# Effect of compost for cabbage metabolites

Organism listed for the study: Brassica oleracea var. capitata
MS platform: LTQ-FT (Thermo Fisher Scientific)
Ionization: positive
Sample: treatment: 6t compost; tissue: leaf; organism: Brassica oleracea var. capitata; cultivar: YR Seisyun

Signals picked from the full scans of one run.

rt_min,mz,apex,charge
20.70,811.876,8.0e3,-
20.70,377.047,7.2e3,-
20.73,818.914,2.1e4,-
20.73,249.206,1.5e4,-
20.73,117.590,8.5e3,-
20.73,223.462,7.9e3,-
20.78,811.900,9.1e3,-
20.81,470.356,2.2e4,-
20.81,224.185,1.8e4,-
20.85,1146.752,3.1e4,-
20.85,559.362,7.4e3,-
20.88,304.646,8.4e3,-
20.91,381.035,2.5e4,-
20.91,541.281,2.1e4,-
20.91,382.029,2.1e4,-
20.91,249.206,1.8e4,-
20.91,188.016,1.6e4,-
20.91,1102.621,8.9e3,-
20.91,189.019,7.1e3,-
20.91,609.235,7.1e3,-
20.91,1123.591,6.8e3,-
20.95,308.111,2.0e4,-
20.95,610.273,2.0e4,-
21.02,308.113,4.5e4,-
21.02,325.139,3.2e4,-
21.02,495.114,1.7e4,-
21.02,198.185,9.2e3,-
21.06,839.215,2.2e4,-
21.09,224.185,1.4e4,-
21.13,202.089,2.4e4,-
21.16,819.415,9.8e3,-
21.16,1118.763,9.8e3,-
21.16,195.087,8.2e3,-
21.24,188.016,1.6e4,-
21.24,391.284,8.6e3,-
21.24,223.465,7.4e3,-
21.28,470.356,2.2e4,-
21.28,199.029,1.1e4,-
21.31,379.043,9.7e3,-
21.34,811.903,1.6e4,-
21.34,834.910,7.8e3,-
21.37,142.097,1.0e4,-
21.43,188.019,1.5e4,-
21.43,727.362,8.4e3,-
21.46,818.411,2.7e4,-
21.46,382.029,1.8e4,-
21.49,381.035,2.7e4,-
21.49,718.273,2.0e4,-
21.53,212.118,2.2e4,-
21.56,446.291,1.9e4,-
21.64,381.035,2.5e4,-
21.64,382.029,2.4e4,-
21.64,249.206,1.4e4,-
21.67,308.000,1.7e4,-
21.67,391.284,7.7e3,-
21.71,224.185,1.6e4,-
21.71,612.289,8.8e3,-
21.74,726.359,2.1e4,-
21.74,1121.729,1.8e4,-
21.74,189.015,1.3e4,-
21.74,304.646,8.3e3,-
21.77,812.418,1.5e4,-
21.77,142.097,1.3e4,-
21.77,324.207,8.1e3,-
21.77,1123.595,6.8e3,-
21.81,381.035,2.6e4,-
21.81,249.206,1.5e4,-
21.86,1147.756,1.9e4,-
21.92,1495.847,1.6e4,-
21.92,189.017,1.4e4,-
21.96,199.029,9.5e3,-
21.96,1132.738,8.6e3,-
21.99,810.955,1.0e4,-
21.99,117.590,9.1e3,-
21.99,405.200,7.9e3,-
22.07,304.645,8.6e3,-
22.07,1148.758,8.3e3,-
22.11,541.281,2.1e4,-
22.14,469.339,9.2e3,-
22.14,117.590,8.0e3,-
22.18,188.016,2.0e4,-
22.18,380.037,1.5e4,-
22.18,142.097,1.1e4,-
22.21,382.029,2.3e4,-
22.24,164.020,1.1e4,-
22.24,640.287,9.6e3,-
22.24,818.395,6.6e3,-
22.29,188.019,1.6e4,-
22.33,469.348,7.9e3,-
22.33,304.646,7.2e3,-
22.36,381.035,2.4e4,1
22.36,610.211,1.4e4,-
22.36,379.029,1.1e4,-
22.36,551.330,7.6e3,-
22.39,224.185,1.5e4,-
22.39,189.017,1.1e4,-
22.39,405.460,8.3e3,-
22.43,378.039,4.3e4,1
22.43,1104.703,1.0e4,-
22.46,938.328,3.9e4,-
22.46,249.206,1.6e4,-
22.46,657.265,7.9e3,-
22.46,267.236,7.5e3,-
22.51,117.590,1.0e4,-
22.55,382.029,1.7e4,-
22.62,376.042,3.8e4,-
22.62,381.035,2.9e4,-
22.62,559.363,1.1e4,-
22.62,391.284,9.7e3,-
22.62,811.899,8.5e3,-
22.62,1118.764,8.0e3,-
22.65,188.020,1.7e4,-
22.65,224.185,1.6e4,-
22.65,727.362,1.1e4,-
22.65,207.159,1.0e4,-
22.68,142.097,1.3e4,-
22.68,610.295,1.2e4,-
22.68,294.264,9.8e3,-
22.68,540.593,9.3e3,-
22.73,198.185,1.5e4,-
22.73,1123.599,1.0e4,-
22.76,223.470,1.0e4,-
22.76,540.603,7.2e3,-
22.81,382.029,1.9e4,-
22.81,541.281,1.5e4,-
22.81,304.646,8.9e3,-
22.84,380.022,1.8e4,-
22.84,199.029,1.1e4,-
22.87,324.125,2.3e4,-
22.90,683.123,9.0e3,-
22.90,117.590,7.3e3,-
22.90,224.012,6.6e3,-
22.93,323.117,3.9e4,-
22.93,394.112,2.8e4,-
22.93,306.100,2.0e4,-
22.93,351.155,1.2e4,-
22.93,810.954,6.8e3,-
22.96,306.095,4.0e4,-
22.96,306.091,2.7e4,-
22.96,249.206,1.5e4,-
22.96,304.645,9.3e3,-
22.96,1104.702,8.4e3,-
22.96,613.211,6.7e3,-
23.00,320.112,1.6e4,-
23.00,1124.600,7.7e3,-
23.04,376.042,3.9e4,-
23.04,188.016,1.8e4,-
23.07,551.852,1.7e4,-
23.07,195.087,9.8e3,-
23.11,381.035,2.6e4,-
23.11,611.263,7.0e3,-
23.14,224.185,1.8e4,-
23.17,540.946,4.6e4,-
23.17,309.997,1.1e4,-
23.17,223.467,9.3e3,-
23.17,834.409,7.8e3,2
23.21,469.348,8.0e3,-
23.21,1119.766,7.8e3,-
23.26,188.021,1.4e4,-
23.26,249.206,1.2e4,-
23.29,265.586,2.8e4,-
23.29,386.123,2.5e4,-
23.29,532.166,1.8e4,-
23.29,386.134,1.5e4,-
23.29,773.288,1.5e4,-
23.29,531.138,1.0e4,-
23.32,1061.334,4.4e4,-
23.32,382.029,2.7e4,-
23.32,308.000,1.3e4,-
23.32,378.017,6.8e3,-
23.35,391.043,2.9e4,-
23.38,249.206,1.3e4,-
23.42,811.903,1.3e4,-
23.42,559.363,9.7e3,-
23.42,235.173,7.0e3,-
23.42,188.021,6.7e3,-
23.45,812.419,1.1e4,-
23.53,1119.648,1.3e4,-
23.53,612.289,1.1e4,-
23.53,189.018,1.0e4,-
23.57,266.233,3.0e4,-
23.60,224.185,1.6e4,-
23.60,405.447,1.1e4,-
23.60,117.590,9.7e3,-
23.63,551.351,2.4e4,-
23.63,1118.764,9.8e3,-
23.67,541.280,2.4e4,-
23.67,609.234,8.4e3,-
23.72,188.019,1.8e4,-
23.75,541.615,6.6e3,-
23.82,224.185,1.4e4,-
23.82,294.264,9.0e3,-
23.82,405.209,8.7e3,-
23.85,188.017,1.8e4,-
23.85,810.955,9.6e3,-
23.89,1146.752,2.2e4,-
23.89,1102.737,9.3e3,-
23.94,304.634,1.8e4,-
23.94,249.206,1.7e4,-
23.94,304.646,9.7e3,-
23.94,819.415,9.0e3,-
23.94,391.284,8.4e3,-
23.94,405.200,8.3e3,-
23.97,381.035,2.6e4,-
23.97,811.878,9.5e3,-
24.00,188.016,1.8e4,-
24.00,223.469,1.1e4,-
24.00,142.097,1.1e4,-
24.00,324.207,1.0e4,-
24.04,189.017,1.2e4,-
24.07,772.266,3.2e4,-
24.10,579.269,7.5e3,-
24.16,381.035,2.6e4,-
24.16,189.015,1.1e4,-
24.16,552.355,8.7e3,-
24.16,405.209,7.9e3,-
24.19,457.205,3.1e4,-
24.19,382.029,2.0e4,-
24.26,224.185,1.7e4,-
24.26,304.646,9.8e3,-
24.26,457.193,8.5e3,-
24.26,379.045,7.1e3,-
24.29,903.291,3.0e4,-
24.29,188.019,1.5e4,-
24.32,834.407,1.2e4,-
24.32,117.590,1.1e4,-
24.32,267.236,7.7e3,-
24.37,1121.731,1.5e4,-
24.41,382.028,1.6e4,-
24.41,379.029,1.1e4,-
24.41,117.589,1.1e4,-
24.41,142.097,8.2e3,-
24.48,188.019,1.7e4,-
24.51,501.093,4.5e4,-
24.51,308.000,1.6e4,-
24.51,812.414,1.3e4,-
24.51,626.280,7.0e3,-
24.59,382.029,2.0e4,-
24.59,223.464,7.5e3,-
24.63,195.087,1.2e4,-
24.63,223.470,8.2e3,-
24.63,810.955,7.6e3,-
24.66,249.206,1.6e4,-
24.66,541.281,1.6e4,-
24.70,188.016,1.7e4,-
24.73,405.459,7.1e3,-
24.73,199.029,6.6e3,-
24.76,309.997,9.8e3,-
24.76,540.593,9.2e3,-
24.76,1132.737,8.9e3,-
24.76,640.286,7.4e3,-
24.85,198.185,1.3e4,-
24.85,613.210,9.1e3,-
24.88,377.038,2.0e4,-
24.91,379.043,8.2e3,-
24.91,811.439,8.0e3,-
24.91,143.117,7.4e3,-
24.91,405.201,7.1e3,-
24.95,188.019,1.7e4,-
24.95,309.997,1.4e4,-
24.95,405.209,1.0e4,-
24.95,1123.595,9.5e3,-
24.98,1102.624,8.8e3,-
25.07,1495.819,1.7e4,-
25.07,610.296,1.4e4,-
25.10,382.029,1.9e4,-
25.10,308.000,1.2e4,-
25.17,737.213,4.5e4,-
25.17,249.206,1.7e4,-
25.20,978.262,3.9e4,1
25.20,368.605,2.9e4,-
25.20,738.250,2.5e4,-
25.20,368.615,2.4e4,-
25.20,368.609,2.2e4,-
25.20,1101.735,1.0e4,-
25.25,978.296,2.3e4,1
25.25,189.017,1.2e4,-
25.29,142.097,8.1e3,-
25.32,189.015,1.2e4,-
25.32,469.339,1.1e4,-
25.32,304.646,1.1e4,-
25.32,378.017,7.2e3,-
25.36,469.348,9.3e3,-
25.39,612.208,2.2e4,-
25.39,610.273,1.6e4,-
25.39,559.363,9.8e3,-
25.43,495.114,1.8e4,-
25.48,381.035,3.0e4,-
25.48,1118.764,8.2e3,-
25.51,382.029,1.7e4,-
25.51,380.039,1.4e4,-
25.51,223.473,8.0e3,-
25.55,707.186,3.0e4,-
25.55,834.408,1.2e4,-
25.55,811.901,1.0e4,-
25.58,541.281,2.2e4,-
25.58,189.019,7.6e3,-
25.62,493.117,1.5e4,-
25.62,117.590,1.1e4,-
25.62,737.194,7.9e3,-
25.65,459.306,4.4e4,-
25.65,188.016,1.8e4,-
25.65,294.264,8.2e3,-
25.71,381.035,2.8e4,-
25.71,978.323,2.6e4,-
25.74,738.232,2.5e4,-
25.77,188.016,1.9e4,-
25.77,224.186,1.9e4,-
25.77,812.418,1.7e4,-
25.77,811.877,7.3e3,-
25.81,223.470,9.8e3,-
25.81,1124.604,8.2e3,-
25.81,405.452,7.2e3,-
25.81,818.395,7.0e3,-
25.84,142.097,9.4e3,-
25.84,379.043,7.9e3,-
25.87,540.928,8.8e3,-
25.87,811.439,8.3e3,-
25.93,189.017,1.2e4,-
25.93,579.269,1.0e4,-
25.93,391.284,8.9e3,-
25.93,611.264,7.3e3,-
25.99,235.184,1.8e4,-
26.03,381.035,3.0e4,-
26.03,811.376,2.3e4,-
26.03,612.289,9.8e3,-
26.06,189.018,1.3e4,-
26.09,551.853,1.7e4,-
26.14,1495.809,1.8e4,-
26.14,1132.737,1.2e4,-
26.14,640.286,9.7e3,-
26.18,249.206,2.0e4,-
26.18,224.185,1.5e4,-
26.21,559.362,7.6e3,-
26.21,811.901,6.7e3,-
26.24,266.228,8.7e3,-
26.28,382.029,2.3e4,-
26.28,1146.752,2.2e4,-
26.31,308.000,1.4e4,-
26.36,540.938,1.4e4,-
26.36,223.473,9.8e3,-
26.40,117.589,1.2e4,-
26.46,612.289,7.1e3,-
26.50,224.185,4.1e4,-
26.50,381.035,3.0e4,-
26.50,541.281,2.5e4,-
26.53,559.364,9.0e3,-
26.53,382.021,8.0e3,-
26.59,188.016,2.2e4,-
26.59,241.074,1.0e4,-
26.59,1148.757,6.9e3,-
26.62,188.019,1.8e4,-
26.62,1102.738,7.3e3,-
26.65,641.270,1.5e4,-
26.65,223.476,8.8e3,-
26.69,737.194,3.2e4,-
26.76,142.097,1.3e4,-
26.76,405.459,9.1e3,-
26.76,304.646,8.2e3,-
26.81,610.274,1.8e4,1
26.81,819.415,7.2e3,-
26.84,189.018,1.1e4,-
26.88,189.015,1.3e4,-
26.88,117.591,9.2e3,-
26.91,267.236,1.1e4,-
26.91,1101.735,9.3e3,-
26.91,540.593,8.8e3,-
26.95,541.280,3.8e4,-
26.95,707.217,2.6e4,-
26.95,818.913,2.1e4,-
26.95,249.206,1.5e4,-
26.95,612.288,8.2e3,-
26.95,239.212,7.7e3,-
27.04,551.351,2.7e4,-
27.04,199.029,1.3e4,-
27.04,189.018,1.2e4,-
27.04,1102.621,9.2e3,-
27.04,833.517,9.0e3,-
27.04,609.234,8.0e3,-
27.04,304.645,6.8e3,-
27.07,376.042,4.7e4,-
27.11,142.097,1.4e4,-
27.14,379.029,1.2e4,-
27.14,540.938,9.9e3,-
27.14,843.453,7.8e3,-
27.17,308.000,1.6e4,-
27.17,812.419,1.4e4,-
27.21,241.074,1.0e4,-
27.26,610.296,1.1e4,-
27.29,382.029,2.3e4,-
27.29,304.646,8.3e3,-
27.33,189.017,1.2e4,-
27.33,1118.764,8.6e3,-
27.36,811.903,1.6e4,-
27.36,405.196,1.5e4,-
27.36,267.236,7.1e3,-
27.43,737.228,2.2e4,-
27.43,540.604,1.3e4,-
27.43,143.118,7.1e3,-
27.48,198.185,1.4e4,-
